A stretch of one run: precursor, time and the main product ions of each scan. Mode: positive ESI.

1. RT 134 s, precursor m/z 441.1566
395.1567; 100
396.1594; 24
351.1274; 11
251.0788; 9
263.0796; 8
304.3658; 6
369.8935; 6
359.9426; 5
219.0549; 5
165.1121; 5

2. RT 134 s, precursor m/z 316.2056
102.0898; 100
184.1682; 58
194.0545; 50
123.1165; 44
233.1400; 43
178.0578; 40
210.0837; 39
278.8977; 38
201.0060; 37
266.9720; 34

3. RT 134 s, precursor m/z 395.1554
395.1578; 100
271.0441; 23
355.2340; 21
189.0496; 18
320.8394; 18
351.1338; 17
307.1267; 15
393.2077; 15
245.0667; 14
375.8871; 13

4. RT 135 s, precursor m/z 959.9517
797.1804; 100
784.7228; 92
469.9360; 91
691.9987; 84
705.6962; 68
548.0750; 61
753.5836; 56
902.6288; 56
957.9910; 55
889.6203; 54

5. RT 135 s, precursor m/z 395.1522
358.8251; 100
233.0095; 91
214.0478; 74
358.8886; 69
320.8758; 67
263.0799; 62
245.0690; 60
376.8547; 60
337.0947; 56
359.1958; 51

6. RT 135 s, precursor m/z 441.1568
395.1592; 100
219.0521; 11
307.1042; 11
439.1693; 9
384.9888; 9
351.1433; 9
395.2049; 7
189.0453; 7
396.1703; 6
309.1239; 6

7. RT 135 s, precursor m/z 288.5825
244.1083; 100
87.0403; 93
231.0901; 85
246.9023; 80
270.9233; 77
236.8662; 70
269.0662; 65
264.9073; 57
256.1494; 49
201.1127; 48

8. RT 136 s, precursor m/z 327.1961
327.1999; 100
133.0854; 41
177.1112; 23
89.0599; 19
239.1474; 6
221.1384; 5
283.1732; 5
178.1166; 4
134.0878; 3
131.0722; 2

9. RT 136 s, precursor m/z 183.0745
183.0767; 100
161.0638; 27
159.9661; 6
139.0520; 6
145.0142; 3
141.9551; 2
124.9744; 1
157.9594; 1
166.0954; 1
155.0171; 1

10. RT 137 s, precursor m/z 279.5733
268.0698; 100
259.0688; 27
277.0718; 22
231.9729; 15
237.0607; 14
195.9098; 12
156.0734; 12
144.9849; 11
232.0610; 10
260.0810; 10

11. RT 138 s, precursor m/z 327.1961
327.2003; 100
133.0853; 45
177.1111; 23
89.0594; 21
239.1475; 6
221.1362; 6
283.1737; 5

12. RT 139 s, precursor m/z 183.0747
183.0766; 100
161.0635; 27
139.0513; 8
163.0244; 3
145.0128; 2
181.0378; 2
126.0417; 2
159.9703; 2
117.0358; 2
148.0544; 1

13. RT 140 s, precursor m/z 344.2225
327.2007; 100
328.2058; 14
133.0854; 13
177.1115; 9
89.0599; 6

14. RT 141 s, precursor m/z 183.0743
183.0760; 100
161.0653; 39
159.9664; 18
141.9570; 13
178.0161; 12
172.9683; 10
100.9902; 8
154.9666; 8
142.9830; 7
148.0562; 6

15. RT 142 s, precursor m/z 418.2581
401.2364; 100
402.2408; 24
133.0852; 20
418.2614; 6
127.0778; 5

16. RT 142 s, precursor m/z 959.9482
957.9837; 100
252.1227; 98
844.1404; 83
498.0102; 73
424.4869; 69
691.0611; 63
849.5962; 62
944.1909; 60
507.4970; 58
946.1505; 55

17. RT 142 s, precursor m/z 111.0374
99.5311; 100
108.5356; 27

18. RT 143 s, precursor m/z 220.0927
220.0937; 100
145.0485; 21
137.0601; 17
176.0666; 15
167.0617; 8
207.0474; 8
175.9848; 8
168.0252; 7
154.9606; 5
209.0830; 3

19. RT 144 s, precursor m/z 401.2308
401.2362; 100
189.1147; 23
101.0574; 22
133.0865; 20
359.3656; 12
145.0769; 11
233.1483; 11
251.0546; 10
171.1086; 9
279.1346; 9

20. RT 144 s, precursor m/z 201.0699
201.0730; 100
184.9714; 18
194.9916; 8
182.9795; 7
156.1042; 7
176.9803; 7
166.9508; 4

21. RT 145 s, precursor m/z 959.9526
959.9601; 100
377.9689; 25
606.3475; 23
453.1765; 17
684.6661; 16
957.9809; 14
698.0842; 14
760.6285; 12
453.1480; 12
488.0379; 11

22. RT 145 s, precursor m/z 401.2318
401.2361; 100
195.1317; 17
266.9615; 17
89.0602; 14
177.1095; 14
369.3893; 13
311.9091; 13
133.0830; 13
259.0369; 11
145.0857; 10

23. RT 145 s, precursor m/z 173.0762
173.0756; 100
133.9773; 20
142.9837; 19
149.0199; 14
149.0473; 10
132.0997; 9
121.0287; 8
149.0624; 8
109.9997; 3

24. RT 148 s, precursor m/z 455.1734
409.1755; 100
410.1792; 19
233.0694; 15
365.1476; 10
189.0423; 8
321.1213; 6
251.0795; 6
411.1667; 5
277.0907; 4

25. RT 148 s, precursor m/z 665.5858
205.0915; 100
183.0772; 16
207.0932; 16
526.1183; 12
247.0606; 12
570.7562; 10
460.7625; 9
501.3411; 9
629.2529; 9
206.0934; 9

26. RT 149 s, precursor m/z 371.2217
133.0848; 100
177.1122; 55
89.0591; 48
283.1729; 20
239.1511; 16
221.1382; 10
178.1152; 9
327.1949; 9
134.0901; 6
117.0942; 6

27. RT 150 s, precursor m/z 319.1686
319.1703; 100
241.9370; 17
243.0887; 10
258.8954; 9
181.0595; 9
193.9469; 8
291.9532; 7
163.0486; 7
179.0181; 7
257.1114; 7

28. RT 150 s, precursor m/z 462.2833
445.2636; 100
89.0597; 14
446.2633; 12
446.8723; 11
133.0881; 9
300.9026; 8
246.0962; 8
101.0574; 8
430.5071; 8
263.0623; 8

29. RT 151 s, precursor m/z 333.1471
275.1543; 100
330.9230; 63
176.1217; 56
240.1867; 40
313.2008; 39
151.0360; 39
305.0983; 38
189.0116; 36
220.9890; 35
331.2682; 33

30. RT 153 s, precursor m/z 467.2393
260.0675; 100
369.8650; 94
427.9165; 91
317.2021; 76
429.2630; 76
117.0843; 73
376.8476; 70
429.5001; 70
413.8036; 69
336.8886; 67

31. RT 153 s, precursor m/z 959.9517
603.5143; 100
574.7664; 93
578.7173; 88
956.5292; 82
782.6367; 80
471.1287; 78
704.8184; 78
912.0814; 74
785.6558; 73
957.9795; 72

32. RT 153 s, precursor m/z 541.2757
507.4963; 100
518.9935; 22
417.0276; 15
516.5043; 15
539.1887; 14
508.0005; 13
372.1715; 12
381.8522; 12
498.9941; 12
499.1341; 11

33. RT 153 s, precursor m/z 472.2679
455.2471; 100
368.0322; 27
415.2515; 27
472.2716; 25
339.9621; 21
435.8405; 19
133.0875; 17
453.1826; 17
305.1650; 16
159.0976; 15

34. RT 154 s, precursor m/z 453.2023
359.8622; 100
197.1260; 95
329.1403; 92
257.9529; 90
263.8737; 73
378.8227; 73
450.7132; 70
451.2042; 55
379.2094; 55

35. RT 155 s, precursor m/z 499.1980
453.2016; 100
233.0694; 15
454.2082; 12
277.0913; 9
409.1737; 7
321.1194; 6
455.2118; 4

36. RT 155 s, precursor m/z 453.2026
453.2084; 100
451.2124; 7
181.0568; 2
334.1238; 2
374.8638; 2
397.8115; 2
404.8433; 2
380.1699; 1
450.3089; 1
204.0357; 1

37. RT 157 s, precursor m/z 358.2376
341.2145; 100
358.2430; 40
147.1004; 13
342.2199; 13
103.0734; 12
343.2260; 10
262.9199; 7
177.1125; 6
235.1547; 6
181.0494; 5

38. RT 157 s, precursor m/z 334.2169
334.2205; 100
215.1270; 60
216.1275; 13
316.8836; 7
268.9228; 7
210.1496; 6
207.9664; 6
278.9141; 6
151.0382; 5
227.8767; 5

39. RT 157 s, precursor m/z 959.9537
224.9740; 100
816.8357; 92
466.2776; 78
957.9899; 77
408.1029; 69
387.1456; 60
267.1574; 58
892.7106; 55
741.0214; 52
848.5911; 51

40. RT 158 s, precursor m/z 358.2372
341.2167; 100
358.2398; 32
103.0745; 25
147.1019; 11
133.0849; 10
177.1146; 6
191.1304; 5
341.3101; 5
330.1008; 4
342.2169; 4

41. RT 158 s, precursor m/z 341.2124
147.0991; 100
103.0714; 33
301.9489; 26
341.2096; 25
246.1047; 19
129.0608; 18
323.0348; 17
133.0894; 14
286.8642; 14
321.9049; 14

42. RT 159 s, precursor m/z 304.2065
215.1265; 100
304.2059; 47
181.0487; 27
215.1579; 17
138.0930; 15
260.9164; 15
284.0612; 15
249.8982; 14
267.9041; 14
231.0186; 13

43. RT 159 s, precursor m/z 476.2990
459.2781; 100
476.3049; 79
460.2822; 25
133.0850; 23
177.1104; 14
221.1387; 6
89.0605; 6
461.2826; 5

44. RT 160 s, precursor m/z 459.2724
459.2791; 100
133.0856; 51
177.1112; 38
89.0596; 23
221.1365; 15
283.1773; 6
134.0901; 6
239.1489; 5
265.1624; 5
415.2525; 5

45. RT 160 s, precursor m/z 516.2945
499.2745; 100
498.9876; 26
480.4038; 25
500.2825; 25
472.8073; 25
330.3242; 23
370.8736; 22
387.8640; 22
435.9440; 21
418.1250; 21

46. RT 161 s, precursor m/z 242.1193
175.0631; 100
225.9236; 94
133.0854; 87
167.0825; 84
217.0896; 53
210.8702; 18
219.0764; 11

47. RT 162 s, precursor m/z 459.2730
133.0846; 100
177.1117; 51
89.0592; 32
221.1377; 21
239.1476; 15
134.0884; 8
175.0976; 7
283.1696; 7
328.2051; 7
327.1971; 6

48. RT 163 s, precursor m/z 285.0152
156.0113; 100
108.0419; 13
92.0498; 11
156.0574; 11
153.0885; 8
258.8922; 7
260.1111; 7
107.0893; 7
270.0858; 6
157.0276; 5

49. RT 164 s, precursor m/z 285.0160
285.0202; 100
156.0106; 97
108.0452; 9
92.0509; 8
230.9350; 5
156.0710; 5

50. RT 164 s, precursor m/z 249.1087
249.1085; 100
233.9335; 15
158.0690; 15
199.0710; 6
183.1366; 4

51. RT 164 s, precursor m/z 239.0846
223.1171; 100
98.9732; 85
158.0675; 85
165.1345; 84
177.1091; 83
133.0824; 80
234.2762; 72
195.1178; 65
135.0645; 64
128.0515; 58

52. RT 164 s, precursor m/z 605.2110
217.0948; 100
444.1869; 95
540.7798; 92
547.5259; 79
437.1391; 77
558.2921; 77
226.0705; 75
573.9762; 75
513.7736; 70
584.5317; 70

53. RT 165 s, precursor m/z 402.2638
385.2440; 100
402.2683; 75
103.0754; 22
133.0849; 19
147.1000; 17
386.2464; 17
177.1104; 12
341.2138; 8
191.1240; 7
221.1403; 5

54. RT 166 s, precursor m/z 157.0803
157.0838; 100
102.9692; 10
153.9628; 6
152.9526; 6

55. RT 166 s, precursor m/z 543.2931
541.2591; 100

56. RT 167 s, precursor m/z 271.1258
271.1287; 100
249.1156; 24
233.0711; 7
251.0761; 7
227.1028; 6
205.0898; 5
189.0431; 4
207.0562; 3
218.1012; 3
196.0853; 2

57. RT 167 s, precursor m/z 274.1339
272.1341; 100
224.9123; 97
193.0601; 88
163.0607; 82
245.9204; 81
263.1146; 78
234.9451; 73
207.0913; 66
176.0639; 64
129.0126; 64

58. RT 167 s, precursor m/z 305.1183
282.1219; 100
239.1355; 45
267.1328; 41
303.1519; 37
200.1441; 35
277.0947; 35
207.1196; 34
285.1403; 29
268.1406; 24
224.8831; 21

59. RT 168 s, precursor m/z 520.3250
503.3044; 100
133.0859; 27
504.3067; 26
177.1095; 10
505.3118; 8
283.1760; 6
309.1903; 5
507.4875; 5
221.1397; 4

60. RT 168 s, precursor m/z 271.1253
271.1275; 100
249.1147; 37
233.0669; 21
216.9375; 16
227.0998; 16
172.9643; 14
155.0697; 9
161.0634; 8
261.9111; 8
191.0206; 7

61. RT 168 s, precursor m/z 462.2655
409.2235; 100
147.0446; 40
410.2252; 31
145.0670; 24
191.0732; 23
462.2686; 18
148.0483; 10
165.0566; 10
235.1015; 7
409.3083; 7

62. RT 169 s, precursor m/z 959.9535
959.9664; 100
859.2920; 18
453.0888; 15
734.4910; 14
395.9926; 9
810.6676; 9
903.0170; 9
560.6592; 9
804.2155; 8
922.0230; 8

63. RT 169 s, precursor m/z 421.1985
201.0729; 100
340.9987; 98
379.9038; 92
363.9777; 88
371.3969; 80
89.0582; 76
419.2274; 75
375.2209; 73
394.2421; 71
273.8928; 68

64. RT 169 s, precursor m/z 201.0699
201.0723; 100
141.0584; 12
184.9671; 7
187.1221; 2

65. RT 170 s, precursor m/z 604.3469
604.3536; 100
587.3265; 81
588.3249; 13
177.1107; 11
287.1457; 6
589.3478; 6
137.0544; 6
589.3265; 6
305.1673; 6
89.0572; 5

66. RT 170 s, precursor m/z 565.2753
565.2817; 100
538.7827; 6
356.7735; 6
427.0816; 5
514.7855; 5
249.1024; 5
502.0465; 4
462.1535; 4
373.8217; 4
479.9894; 4

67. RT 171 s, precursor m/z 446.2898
446.2955; 100
429.2678; 74
430.2716; 22
103.0786; 14
133.0828; 13
177.1106; 9
147.0978; 8
89.0591; 3

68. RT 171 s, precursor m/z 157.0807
157.0823; 100
142.9842; 10
108.9405; 1

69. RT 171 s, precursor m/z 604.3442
587.3261; 100
604.3480; 98
588.3367; 94
428.8326; 73
202.1011; 64
437.4668; 61
533.0585; 60
389.3864; 58
475.8330; 58
470.4567; 56

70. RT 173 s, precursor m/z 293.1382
293.1406; 100
277.0972; 7
271.1343; 7
233.0685; 5
207.0535; 3
240.1108; 3
225.0653; 3
215.0167; 2
248.8885; 2
123.1165; 2

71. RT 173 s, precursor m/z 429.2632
147.1026; 100
103.0747; 39
177.1076; 36
89.0614; 24
147.1270; 23
371.4266; 17
133.0871; 17
388.8902; 15
228.0742; 15
349.1379; 15

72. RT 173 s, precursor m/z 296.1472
296.1497; 100
294.1449; 16
139.0547; 12
224.0712; 10
189.1174; 9
192.0618; 9
221.1934; 8
266.8871; 7
258.9566; 7
198.0797; 6

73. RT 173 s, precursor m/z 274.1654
89.0622; 100
205.0614; 89
269.9284; 82
255.0492; 80
133.0869; 76
255.0125; 71
215.0140; 70
247.0800; 67
237.0289; 63
175.0234; 61

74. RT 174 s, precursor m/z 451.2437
147.0434; 100
145.0666; 83
189.0912; 59
200.0593; 59
385.4139; 57
349.1088; 53
181.1011; 51
361.8046; 51
77.0105; 50
222.0830; 50

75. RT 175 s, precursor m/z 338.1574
338.1610; 100
312.1179; 5
326.9113; 5
131.0641; 4
278.0836; 4
315.1567; 4
232.9833; 4
331.1691; 4
166.1200; 4
331.1829; 4

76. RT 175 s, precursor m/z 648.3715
648.3773; 100
631.3506; 90
632.3499; 14
133.0825; 13
155.0719; 8
181.0499; 7
95.0490; 7
134.0897; 7
174.0217; 6
129.0556; 5

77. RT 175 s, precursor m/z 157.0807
157.0829; 100
111.9610; 7
102.9684; 7
142.9788; 7
138.9888; 5
154.0999; 3

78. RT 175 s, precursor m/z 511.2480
511.2508; 100
507.5043; 51
181.0654; 21
509.2824; 19
95.0117; 16
338.8637; 15
437.8435; 15
342.8867; 14
353.9141; 14
366.4344; 14

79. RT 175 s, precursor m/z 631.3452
629.3159; 100
133.0878; 62
486.0687; 33
334.3480; 32
174.0428; 31
278.8954; 27
497.1171; 27
463.9443; 25
349.1697; 25
169.0827; 25

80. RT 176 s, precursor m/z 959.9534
959.9673; 100
712.8147; 9
909.1863; 8
293.0634; 8
834.7967; 8
652.9256; 8
799.0428; 8
646.7807; 8
664.3586; 8
622.8002; 8

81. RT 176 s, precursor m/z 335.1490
238.0964; 100
327.1630; 98
139.0494; 69
258.8611; 64
186.0891; 55
149.0610; 52
306.9939; 48
287.1438; 48
295.9767; 48
207.0969; 47

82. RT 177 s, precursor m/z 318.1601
318.1640; 100
316.1562; 6
307.6703; 4
283.1692; 2
286.1638; 2
279.0822; 2
89.0588; 2
295.1458; 2
266.0935; 2
199.0906; 2

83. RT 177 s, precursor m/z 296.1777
133.0844; 100
89.0593; 58
177.1110; 49
283.1744; 17
296.1745; 15
111.0725; 14
181.0483; 13
175.1188; 13
164.1038; 12
251.0650; 12

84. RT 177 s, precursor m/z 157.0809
157.0815; 100
142.9986; 13
113.0386; 12
97.9600; 12
148.0307; 11
139.0382; 9
138.9891; 8

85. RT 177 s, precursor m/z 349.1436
229.1389; 100
326.6501; 80
326.1472; 77
251.0793; 49
207.0497; 43
97.0659; 42
305.1436; 41
193.1366; 40
318.8758; 40
342.1715; 39

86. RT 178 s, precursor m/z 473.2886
103.0746; 100
473.2932; 98
133.0854; 63
177.1111; 62
147.1008; 34
221.1395; 16
104.0792; 15
327.1995; 14
235.1611; 14
191.1297; 13

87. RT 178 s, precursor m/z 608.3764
608.3823; 100
591.3509; 64
133.0866; 35
592.3698; 22
177.1089; 20
259.9784; 15
549.5873; 15
392.8364; 14
133.1205; 12
593.3575; 12

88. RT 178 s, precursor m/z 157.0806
157.0833; 100
102.9775; 8
133.9736; 5
149.9867; 5

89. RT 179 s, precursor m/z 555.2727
555.2806; 100
538.2755; 2
181.0477; 2
537.2830; 2
199.0619; 2
338.8803; 2
331.1723; 2
486.8752; 2
476.8284; 1
331.1145; 1

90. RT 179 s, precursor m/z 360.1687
243.1240; 100
111.0439; 76
357.6633; 66
89.0602; 64
303.1408; 61
341.3268; 59
358.1176; 55
137.0507; 51
328.1836; 50
286.1626; 50

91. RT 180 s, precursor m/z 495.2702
372.8136; 100
305.8357; 94
340.1645; 72
327.9747; 71
246.9246; 68
379.8548; 64
457.0241; 62
287.1264; 58
475.1150; 57
369.3661; 54

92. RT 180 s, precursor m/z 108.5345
98.5109; 100
97.5129; 23
96.0076; 5

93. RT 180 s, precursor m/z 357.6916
218.0959; 100
335.1518; 90
303.1472; 90
327.1693; 85
318.1674; 84
252.1209; 82
291.8991; 74
151.0970; 74
143.0908; 72
89.0618; 68

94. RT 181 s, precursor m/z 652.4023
652.4102; 100
635.3825; 24
133.0853; 14
177.1107; 6
636.3866; 5
89.0611; 3
178.1124; 2
134.0884; 1
265.1612; 1
283.1802; 1

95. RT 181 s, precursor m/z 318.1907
133.0845; 100
89.0593; 96
177.1152; 33
240.0815; 28
221.1349; 28
297.0957; 19
199.1248; 14
124.0791; 14
116.9885; 12
237.0275; 9

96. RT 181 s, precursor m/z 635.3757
133.0862; 100
177.1094; 96
221.1357; 49
89.0606; 48
309.1920; 27
327.1981; 27
353.2104; 27
134.0893; 23
503.2981; 21
310.1958; 20

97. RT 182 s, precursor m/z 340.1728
340.1771; 100
89.0589; 29
316.1797; 18
310.9158; 18
307.9443; 17
284.8590; 17
220.1137; 16
318.8858; 13
302.8831; 12
273.0637; 12

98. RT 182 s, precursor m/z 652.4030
652.4095; 100
133.0845; 17
636.3970; 16
635.3870; 16
116.0727; 11
517.6154; 9
586.0759; 8
371.2332; 7
313.1081; 7
588.7745; 7

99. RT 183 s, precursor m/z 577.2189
577.2216; 100
517.3182; 8
433.1791; 7
575.1790; 6
181.0754; 6
546.7853; 6
527.2930; 6
496.2836; 5
171.0633; 5
278.1442; 5

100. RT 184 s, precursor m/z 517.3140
517.3185; 100
177.1107; 59
133.0849; 58
103.0752; 56
147.0993; 44
191.1249; 21
221.1387; 13
473.2969; 12
415.2478; 10
87.0415; 9

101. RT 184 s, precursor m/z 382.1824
382.1862; 100
303.1406; 19
87.0427; 18
133.0800; 17
243.0767; 17
286.9698; 17
323.3892; 16
81.0330; 16
329.8964; 16
189.0494; 15

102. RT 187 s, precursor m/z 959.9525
559.2310; 100
637.8513; 71
580.7123; 70
539.9749; 68
760.0764; 68
782.4462; 66
868.5999; 66
211.9716; 65
761.3553; 61
770.8589; 61

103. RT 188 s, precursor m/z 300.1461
300.1497; 100
189.0417; 5
270.1204; 4
253.1768; 4
144.0769; 4
183.0802; 4
178.1134; 4
256.1228; 4
147.0453; 4
209.1430; 4

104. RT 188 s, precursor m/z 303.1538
281.0505; 100
185.9360; 95
240.9693; 92
278.9406; 75
215.8894; 65
257.0695; 64
97.0674; 63
224.9008; 62
236.9854; 61
263.0832; 57

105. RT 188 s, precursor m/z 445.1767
443.2314; 100
398.9072; 85
174.0749; 58
274.1485; 57
323.9070; 53
400.1599; 53
133.0851; 48
271.9197; 48
312.8837; 42
349.8289; 41

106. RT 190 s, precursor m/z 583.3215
410.8532; 100
465.0359; 94
373.3327; 89
432.9026; 83
409.3676; 81
507.3117; 81
427.1906; 75
581.3437; 72
468.8300; 70
567.8151; 67

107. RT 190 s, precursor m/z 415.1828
392.1831; 100
133.0845; 85
89.0578; 50
392.6933; 45
326.1430; 30
394.6955; 28
393.2161; 26
230.1118; 24
87.0526; 23
410.4930; 23

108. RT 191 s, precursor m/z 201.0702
201.0729; 100
183.0123; 12
176.9821; 8
182.9813; 7
141.9692; 6
179.9802; 6
182.9036; 6
97.8744; 2

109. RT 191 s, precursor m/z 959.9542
706.9355; 100
563.1812; 74
320.9209; 67
682.9725; 63
746.5381; 62
335.1302; 60
958.2266; 60
901.9671; 59
366.0354; 56
700.2316; 55

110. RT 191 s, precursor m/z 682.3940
629.3528; 100
147.0436; 83
189.0878; 61
235.1022; 42
317.1745; 41
498.1058; 40
622.0416; 38
161.1103; 37
467.8967; 35
494.8362; 34

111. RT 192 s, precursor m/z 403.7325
395.2266; 100
89.0593; 85
133.0853; 77
177.1104; 45
395.7278; 37
188.1011; 36
381.1892; 27
210.1177; 27
166.0894; 24
233.0665; 23

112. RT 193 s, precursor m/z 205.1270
205.1297; 100
178.1187; 21
168.9245; 7
168.1428; 4
179.1185; 4
188.0181; 4
100.9677; 3
184.0275; 3
185.9288; 2

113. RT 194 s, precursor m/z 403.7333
133.0842; 100
89.0589; 92
177.1090; 53
374.3976; 45
239.1184; 34
287.1773; 32
265.1684; 31
283.1740; 30
387.8825; 30
188.0992; 26

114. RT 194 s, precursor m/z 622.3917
103.0395; 100
622.3958; 88
444.1707; 69
619.3472; 66
454.8341; 61
417.7797; 57
395.7531; 56
147.1110; 48
524.8551; 48
272.9388; 47

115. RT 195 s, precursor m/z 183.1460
183.1481; 100
156.1378; 86
159.9712; 10
130.9617; 10
177.9792; 9
131.9740; 8
88.9312; 6
138.9955; 6
157.1430; 6
140.0409; 6

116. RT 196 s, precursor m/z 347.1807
347.1853; 100
345.1806; 9
184.0569; 7
221.1353; 6
103.0790; 6
304.9934; 6
263.1092; 6
269.0029; 6
89.0598; 6
181.0538; 5

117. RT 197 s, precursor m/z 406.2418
177.1107; 100
133.0852; 92
89.0605; 58
164.1005; 36
345.9368; 35
132.0773; 34
399.1804; 34
360.8846; 31
386.1567; 30
320.9609; 29

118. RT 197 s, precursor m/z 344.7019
281.1877; 100
311.1387; 94
166.0856; 90
297.1995; 81
308.8993; 77
236.8684; 77
196.9074; 70
89.0592; 68
307.0888; 63
328.0095; 62

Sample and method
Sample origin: Homo sapiens
Acquired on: maXis
Sample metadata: method: C18 reverse phase, ESI positive, maXis; extract: ethanol-water 1:1; material: facial skin swab; clinical group: healthy
Data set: Shiseido skin samples
Tags: skin, beauty products
MassIVE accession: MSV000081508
